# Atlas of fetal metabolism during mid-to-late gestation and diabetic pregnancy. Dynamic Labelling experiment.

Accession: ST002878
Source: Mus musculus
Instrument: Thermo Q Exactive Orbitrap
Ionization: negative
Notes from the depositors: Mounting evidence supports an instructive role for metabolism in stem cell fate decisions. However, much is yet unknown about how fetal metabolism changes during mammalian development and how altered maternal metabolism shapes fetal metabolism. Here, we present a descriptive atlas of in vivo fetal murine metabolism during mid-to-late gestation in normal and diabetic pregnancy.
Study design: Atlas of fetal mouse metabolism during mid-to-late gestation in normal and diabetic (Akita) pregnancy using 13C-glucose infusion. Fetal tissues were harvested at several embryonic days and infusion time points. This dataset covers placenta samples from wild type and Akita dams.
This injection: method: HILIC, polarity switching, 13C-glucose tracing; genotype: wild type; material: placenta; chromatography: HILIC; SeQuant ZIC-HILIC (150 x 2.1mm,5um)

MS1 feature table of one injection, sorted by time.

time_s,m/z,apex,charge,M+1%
288,241.0377,2.9e4,-,-
288,437.2393,2.9e4,-,-
288,160.9479,2.8e4,-,-
288,181.0355,2.6e4,-,-
288,199.0962,2.5e4,-,-
288,212.0583,2.3e4,-,-
288,138.9691,2.1e4,-,-
288,116.9330,1.9e4,-,-
288,240.1424,1.9e4,-,-
288,174.0757,1.9e4,-,-
288,197.0919,1.9e4,-,-
288,785.4464,1.8e4,-,-
288,143.0448,1.7e4,-,-
288,92.0239,1.7e4,-,-
288,158.0598,1.7e4,-,-
288,211.0269,1.6e4,-,-
288,155.0812,1.6e4,-,-
288,139.9367,1.5e4,-,-
288,262.1440,1.5e4,-,-
288,108.0441,1.4e4,-,-
288,178.0626,1.4e4,-,-
288,255.1320,1.3e4,-,-
288,241.0709,1.3e4,-,-
288,221.0807,1.2e4,-,-
291,145.0604,1.5e5,-,-
291,160.0600,1.2e5,-,-
291,253.0183,1.2e5,-,-
291,357.1242,9.5e4,-,-
291,216.0978,9.3e4,-,-
291,730.3680,8.6e4,1,28
291,124.0059,5.6e4,-,-
291,222.0348,5.6e4,-,-
291,284.0354,5.5e4,-,-
291,443.1225,4.8e4,-,-
291,249.0460,4.2e4,-,-
291,635.2705,3.4e4,-,-
291,127.0498,3.3e4,-,-
291,252.0219,3.2e4,-,-
291,201.0868,3.1e4,-,-
291,192.1016,3.1e4,-,-
291,187.0600,2.8e4,-,-
291,200.0527,2.6e4,-,-
291,84.0077,2.5e4,-,-
291,869.4289,2.4e4,-,-
291,211.1076,2.3e4,-,-
291,226.1073,2.2e4,-,-
291,236.1042,2.2e4,-,-
291,266.0886,2.0e4,-,-
291,172.0964,1.9e4,-,-
291,168.0804,1.9e4,-,-
291,986.5076,1.9e4,-,-
291,195.0498,1.8e4,-,-
291,215.0913,1.8e4,-,-
291,127.9712,1.8e4,-,-
291,250.1440,1.8e4,-,-
291,269.1021,1.6e4,-,-
291,96.9834,1.5e4,-,-
294,205.0817,1.0e5,-,-
294,433.1923,1.0e5,1,19
294,103.0386,7.8e4,-,-
294,152.0217,7.4e4,-,-
294,108.0188,7.0e4,-,-
294,401.1139,5.3e4,-,-
294,518.1922,3.9e4,-,-
294,166.0604,3.7e4,-,-
294,154.0607,3.6e4,-,-
294,246.1085,3.3e4,-,-
294,134.9716,3.1e4,-,-
294,290.0871,3.0e4,-,-
294,211.0825,2.8e4,-,-
294,752.3500,2.7e4,-,-
294,173.0442,2.5e4,-,-
294,170.0809,2.4e4,-,-
294,201.0756,2.1e4,-,-
294,291.1201,2.0e4,-,-
294,125.0957,1.5e4,-,-
294,366.1244,1.4e4,-,-
294,242.1023,1.3e4,-,-
297,240.0455,9.7e4,-,-
297,343.1133,4.8e4,-,-
297,132.0287,4.6e4,-,-
297,312.0905,3.2e4,-,-
297,196.0555,2.7e4,-,-
297,156.0653,2.5e4,-,-
297,150.0168,2.1e4,-,-
297,338.1081,2.1e4,-,-
297,202.0822,1.6e4,-,-
297,175.0235,1.1e4,-,-
300,262.0276,6.6e4,-,-
300,108.0280,3.2e4,-,-
300,212.9996,1.8e4,-,-
300,94.9761,1.2e4,-,-
303,302.0539,3.6e4,-,-
303,390.1868,3.6e4,-,-
303,327.9992,2.9e4,-,-
303,152.0467,2.2e4,-,-
303,177.0391,1.6e4,-,-
303,233.0920,1.4e4,-,-
303,200.1725,9.8e3,-,-
307,140.9767,1.5e5,-,-
307,110.0597,1.1e5,-,-
307,232.9236,9.9e4,-,-
307,216.0242,6.2e4,-,-
307,176.0315,5.2e4,-,-
307,92.0492,3.8e4,-,-
307,281.9964,3.7e4,-,-
307,184.9662,3.4e4,-,-
307,237.9312,3.1e4,-,-
307,254.0331,2.9e4,-,-
307,131.0333,2.9e4,-,-
307,166.0468,2.9e4,-,-
307,343.8951,2.1e4,-,-
307,122.0233,1.2e4,-,-
307,114.9568,1.2e4,-,-
310,400.8665,8.2e4,-,-
310,228.9923,6.8e4,-,-
310,212.0223,4.9e4,-,-
310,223.0271,3.4e4,-,-
310,128.0087,3.1e4,-,-
310,440.8589,3.1e4,-,-
310,321.9890,2.4e4,-,-
310,292.1659,2.1e4,-,-
310,457.1547,2.1e4,-,-
310,248.8941,2.1e4,-,-
310,352.8605,1.8e4,-,-
310,506.8303,1.6e4,-,-
310,392.8535,1.4e4,-,-
310,97.0281,1.1e4,-,-
310,523.9375,1.1e4,-,-
310,228.0081,1.1e4,-,-
310,299.2583,1.0e4,-,-
310,125.0230,9.2e3,-,-
313,208.9847,7.5e4,-,-
313,258.0556,7.4e4,-,-
313,174.0291,5.9e4,-,-
313,131.0448,5.9e4,-,-
313,222.0972,5.6e4,-,-
313,199.0367,5.4e4,-,-
313,246.8970,5.2e4,-,-
313,229.0472,4.9e4,-,-
313,277.9238,4.6e4,-,-
313,185.0415,3.4e4,-,-
313,286.8897,3.3e4,-,-
313,312.9134,3.2e4,-,-
313,264.0594,2.5e4,-,-
313,211.0383,2.3e4,-,-
313,258.0740,2.1e4,-,-
313,132.9210,2.1e4,-,-
313,175.0600,2.1e4,-,-
313,258.9915,2.0e4,-,-
313,280.1392,1.8e4,-,-
313,225.0345,1.7e4,-,-
313,417.1785,1.7e4,-,-
313,278.0880,1.5e4,-,-
313,252.0652,1.4e4,-,-
313,189.0394,1.4e4,-,-
313,377.1411,1.0e4,-,-
313,172.1409,1.0e4,-,-
316,270.0646,1.5e5,-,-
316,334.8951,1.2e5,-,-
316,255.1317,7.8e4,-,-
316,166.0166,5.7e4,-,-
316,116.0745,5.1e4,-,-
316,377.9816,4.6e4,-,-
316,417.9739,3.1e4,-,-
316,341.1454,3.1e4,-,-
316,268.9236,2.9e4,-,-
316,455.0959,2.5e4,-,-
316,194.9046,2.3e4,-,-
316,127.0386,2.1e4,-,-
316,241.0932,2.1e4,-,-
316,272.0179,1.9e4,-,-
316,483.9455,1.8e4,-,-
316,203.0096,1.8e4,-,-
316,290.0284,1.8e4,-,-
316,220.0816,1.7e4,-,-
316,254.0885,1.7e4,-,-
316,366.1029,1.7e4,-,-
316,145.9821,1.4e4,-,-
316,209.0655,1.3e4,-,-
316,368.8344,1.3e4,-,-
316,361.0032,1.1e4,-,-
316,185.9633,8.5e3,-,-
320,294.9026,1.0e5,-,-
320,206.9487,7.0e4,-,-
320,265.0434,6.3e4,-,-
320,312.0102,5.6e4,-,-
320,255.0877,4.3e4,-,-
320,139.0419,3.3e4,-,-
320,171.9590,3.3e4,-,-
320,178.9326,2.5e4,-,-
320,528.0519,2.5e4,-,-
320,183.0399,2.1e4,-,-
320,138.0385,2.1e4,-,-
320,283.0676,2.0e4,-,-
320,116.0755,2.0e4,-,-
320,321.0103,1.9e4,-,-
320,806.1296,1.8e4,-,-
320,124.0502,1.4e4,-,-
320,499.9195,1.2e4,-,-
